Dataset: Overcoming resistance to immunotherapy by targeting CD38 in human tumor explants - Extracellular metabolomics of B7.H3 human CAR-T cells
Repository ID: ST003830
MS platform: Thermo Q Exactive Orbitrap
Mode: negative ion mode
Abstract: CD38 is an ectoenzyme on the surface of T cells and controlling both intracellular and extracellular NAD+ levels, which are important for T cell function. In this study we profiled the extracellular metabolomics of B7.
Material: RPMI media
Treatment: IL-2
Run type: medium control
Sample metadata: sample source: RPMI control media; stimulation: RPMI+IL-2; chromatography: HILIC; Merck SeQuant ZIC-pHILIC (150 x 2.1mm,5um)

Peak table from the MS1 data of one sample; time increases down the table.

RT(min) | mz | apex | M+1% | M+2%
9.07 | 255.232 | 1.1e6 | - | -
9.07 | 165.097 | 8.7e5 | - | -
9.07 | 526.125 | 8.5e5 | - | -
9.07 | 165.052 | 8.4e5 | - | -
9.07 | 165.018 | 7.0e5 | - | -
9.07 | 255.071 | 5.4e5 | - | -
9.07 | 479.084 | 5.4e5 | - | -
9.07 | 225.061 | 5.3e5 | - | -
9.07 | 140.035 | 3.6e5 | - | -
9.07 | 162.056 | 2.9e5 | - | -
9.08 | 269.013 | 2.4e6 | - | -
9.08 | 249.024 | 1.3e6 | - | -
9.08 | 492.103 | 1.0e6 | - | -
9.08 | 409.025 | 8.6e5 | - | -
9.08 | 187.022 | 7.8e5 | - | -
9.08 | 132.038 | 7.6e5 | - | -
9.08 | 268.017 | 6.5e5 | - | -
9.08 | 371.099 | 6.2e5 | - | -
9.08 | 194.045 | 5.3e5 | - | -
9.08 | 457.063 | 5.2e5 | - | -
9.08 | 299.098 | 5.1e5 | - | -
9.08 | 311.117 | 4.6e5 | - | -
9.08 | 211.082 | 4.2e5 | - | -
9.08 | 109.029 | 3.7e5 | - | -
9.08 | 168.048 | 3.3e5 | - | -
9.08 | 278.981 | 3.3e5 | - | -
9.08 | 325.058 | 3.3e5 | - | -
9.08 | 449.109 | 3.0e5 | - | -
9.10 | 449.077 | 1.4e6 | - | -
9.10 | 425.062 | 1.1e6 | - | -
9.10 | 295.007 | 7.6e5 | - | -
9.10 | 135.045 | 6.5e5 | - | -
9.10 | 341.109 | 5.4e5 | - | -
9.10 | 307.047 | 5.2e5 | - | -
9.10 | 207.050 | 3.6e5 | - | -
9.10 | 424.066 | 3.5e5 | - | -
9.10 | 138.056 | 3.3e5 | - | -
9.10 | 380.088 | 2.8e5 | - | -
9.10 | 377.072 | 2.6e5 | - | -
9.10 | 152.035 | 2.4e5 | - | -
9.12 | 293.009 | 1.8e6 | - | -
9.12 | 293.051 | 9.3e5 | - | -
9.12 | 153.017 | 7.4e5 | - | -
9.12 | 287.057 | 7.1e5 | - | -
9.12 | 193.035 | 5.5e5 | - | -
9.12 | 233.043 | 5.1e5 | - | -
9.12 | 81.034 | 3.4e5 | - | -
9.14 | 73.029 | 1.9e6 | - | -
9.14 | 97.029 | 1.7e6 | - | -
9.14 | 141.017 | 1.2e6 | - | -
9.14 | 151.984 | 9.7e5 | - | -
9.14 | 159.030 | 9.3e5 | - | -
9.14 | 176.071 | 8.6e5 | - | -
9.14 | 107.035 | 6.3e5 | - | -
9.14 | 483.091 | 4.6e5 | - | -
9.14 | 141.004 | 4.5e5 | - | -
9.14 | 239.022 | 4.1e5 | - | -
9.14 | 179.047 | 4.0e5 | - | -
9.14 | 155.035 | 3.9e5 | - | -
9.14 | 163.061 | 3.4e5 | - | -
9.14 | 275.053 | 2.7e5 | - | -
9.14 | 166.051 | 2.4e5 | - | -
9.14 | 465.105 | 2.4e5 | - | -
9.16 | 205.052 | 1.4e6 | - | -
9.16 | 317.024 | 1.0e6 | - | -
9.16 | 72.993 | 1.0e6 | - | -
9.16 | 127.040 | 6.9e5 | - | -
9.16 | 471.078 | 4.5e5 | - | -
9.16 | 381.101 | 4.4e5 | - | -
9.16 | 427.061 | 4.0e5 | - | -
9.16 | 86.033 | 3.7e5 | - | -
9.16 | 234.061 | 3.5e5 | - | -
9.16 | 103.040 | 3.2e5 | - | -
9.16 | 199.061 | 2.7e5 | - | -
9.16 | 112.015 | 2.5e5 | - | -
9.18 | 335.061 | 1.1e6 | - | -
9.18 | 141.019 | 1.1e6 | - | -
9.18 | 385.116 | 7.8e5 | - | -
9.18 | 148.991 | 7.8e5 | - | -
9.18 | 435.078 | 7.7e5 | - | -
9.18 | 381.084 | 7.6e5 | - | -
9.18 | 425.075 | 7.2e5 | - | -
9.18 | 155.993 | 6.9e5 | - | -
9.18 | 145.050 | 5.6e5 | - | -
9.18 | 455.084 | 5.2e5 | - | -
9.18 | 367.129 | 5.2e5 | - | -
9.18 | 136.040 | 4.3e5 | - | -
9.18 | 370.112 | 3.1e5 | - | -
9.18 | 123.045 | 2.4e5 | - | -
9.20 | 546.171 | 2.2e6 | - | -
9.20 | 115.040 | 1.1e6 | - | -
9.20 | 118.980 | 1.0e6 | - | -
9.20 | 444.086 | 4.0e5 | - | -
9.20 | 461.073 | 3.9e5 | - | -
9.20 | 89.021 | 3.9e5 | - | -
9.20 | 139.040 | 3.8e5 | - | -
9.20 | 223.045 | 3.7e5 | - | -
9.20 | 394.079 | 3.7e5 | - | -
9.20 | 115.076 | 3.3e5 | - | -
9.20 | 391.068 | 3.3e5 | - | -
9.20 | 266.059 | 3.1e5 | - | -
9.20 | 263.040 | 3.1e5 | - | -
9.20 | 151.040 | 3.1e5 | - | -
9.20 | 249.061 | 3.1e5 | - | -
9.20 | 394.103 | 2.9e5 | - | -
9.20 | 115.020 | 2.6e5 | - | -
9.20 | 407.083 | 2.5e5 | - | -
9.20 | 322.113 | 2.2e5 | - | -
9.20 | 123.056 | 2.1e5 | - | -
9.22 | 445.082 | 1.3e6 | 18 | -
9.22 | 190.035 | 1.2e6 | - | -
9.22 | 227.064 | 9.0e5 | - | -
9.22 | 227.103 | 8.4e5 | - | -
9.22 | 395.099 | 8.2e5 | - | -
9.22 | 335.095 | 4.9e5 | - | -
9.22 | 425.110 | 4.4e5 | - | -
9.22 | 161.038 | 4.3e5 | - | -
9.22 | 553.160 | 3.7e5 | - | -
9.22 | 347.107 | 3.6e5 | - | -
9.22 | 204.056 | 3.5e5 | - | -
9.22 | 346.991 | 3.5e5 | - | -
9.22 | 703.210 | 3.3e5 | - | -
9.22 | 423.094 | 3.1e5 | - | -
9.22 | 169.050 | 3.0e5 | - | -
9.22 | 146.046 | 3.0e5 | - | -
9.22 | 481.100 | 2.9e5 | - | -
9.22 | 157.050 | 2.8e5 | - | -
9.22 | 242.051 | 2.7e5 | - | -
9.24 | 535.155 | 1.3e6 | 25 | -
9.24 | 239.064 | 1.3e6 | - | -
9.24 | 321.079 | 1.1e6 | - | -
9.24 | 378.084 | 1.0e6 | - | -
9.24 | 300.120 | 8.2e5 | - | -
9.24 | 453.105 | 8.0e5 | - | -
9.24 | 371.083 | 6.7e5 | - | -
9.24 | 567.118 | 4.8e5 | - | -
9.24 | 511.110 | 4.3e5 | - | -
9.24 | 539.121 | 3.8e5 | - | -
9.24 | 365.135 | 3.7e5 | - | -
9.24 | 187.042 | 3.2e5 | - | -
9.24 | 470.082 | 2.9e5 | - | -
9.24 | 501.125 | 2.6e5 | - | -
9.24 | 217.071 | 2.4e5 | - | -
9.24 | 143.071 | 2.4e5 | - | -
9.24 | 139.003 | 2.3e5 | - | -
9.24 | 329.096 | 2.3e5 | - | -
9.24 | 403.102 | 2.0e5 | - | -
9.26 | 323.078 | 2.3e6 | 10 | -
9.26 | 245.030 | 1.8e6 | - | -
9.26 | 320.067 | 1.7e6 | - | -
9.26 | 495.163 | 1.5e6 | - | -
9.26 | 361.007 | 1.2e6 | - | -
9.26 | 145.108 | 9.1e5 | - | -
9.26 | 175.061 | 7.7e5 | - | -
9.26 | 332.114 | 7.6e5 | - | -
9.26 | 322.082 | 7.0e5 | - | -
9.26 | 123.008 | 6.6e5 | - | -
9.26 | 433.079 | 6.2e5 | - | -
9.26 | 395.083 | 6.1e5 | - | -
9.26 | 361.058 | 6.0e5 | - | -
9.26 | 371.071 | 5.8e5 | - | -
9.26 | 315.100 | 4.6e5 | - | -
9.26 | 307.084 | 3.7e5 | - | -
9.26 | 494.166 | 3.5e5 | - | -
9.26 | 571.149 | 3.1e5 | - | -
9.26 | 509.112 | 3.1e5 | - | -
9.26 | 178.051 | 3.0e5 | - | -
9.28 | 333.063 | 1.0e6 | - | -
9.28 | 98.025 | 7.8e5 | - | -
9.28 | 348.074 | 7.4e5 | - | -
9.28 | 121.029 | 7.3e5 | - | -
9.28 | 110.024 | 7.2e5 | - | -
9.28 | 649.215 | 6.2e5 | - | -
9.28 | 319.027 | 5.2e5 | - | -
9.28 | 247.093 | 5.0e5 | - | -
9.28 | 86.025 | 4.8e5 | - | -
9.28 | 87.045 | 4.5e5 | - | -
9.28 | 103.999 | 4.1e5 | - | -
9.28 | 356.149 | 3.4e5 | - | -
9.28 | 481.147 | 3.2e5 | - | -
9.28 | 448.125 | 3.1e5 | - | -
9.28 | 80.965 | 2.9e5 | - | -
9.29 | 109.040 | 2.2e6 | - | -
9.29 | 481.163 | 2.2e6 | 17 | -
9.29 | 125.035 | 1.3e6 | - | -
9.29 | 101.072 | 1.1e6 | - | -
9.29 | 449.122 | 9.0e5 | - | -
9.29 | 459.169 | 7.7e5 | - | -
9.29 | 181.038 | 6.7e5 | - | -
9.29 | 188.104 | 5.9e5 | - | -
9.29 | 507.126 | 5.6e5 | - | -
9.29 | 362.090 | 4.5e5 | - | -
9.29 | 352.077 | 4.4e5 | - | -
9.29 | 377.088 | 3.6e5 | - | -
9.29 | 126.019 | 3.5e5 | - | -
9.29 | 84.045 | 3.2e5 | - | -
9.29 | 347.061 | 2.5e5 | - | -
9.29 | 207.036 | 2.3e5 | - | -
9.29 | 137.035 | 1.9e5 | - | -
9.31 | 291.130 | 2.3e6 | 9 | -
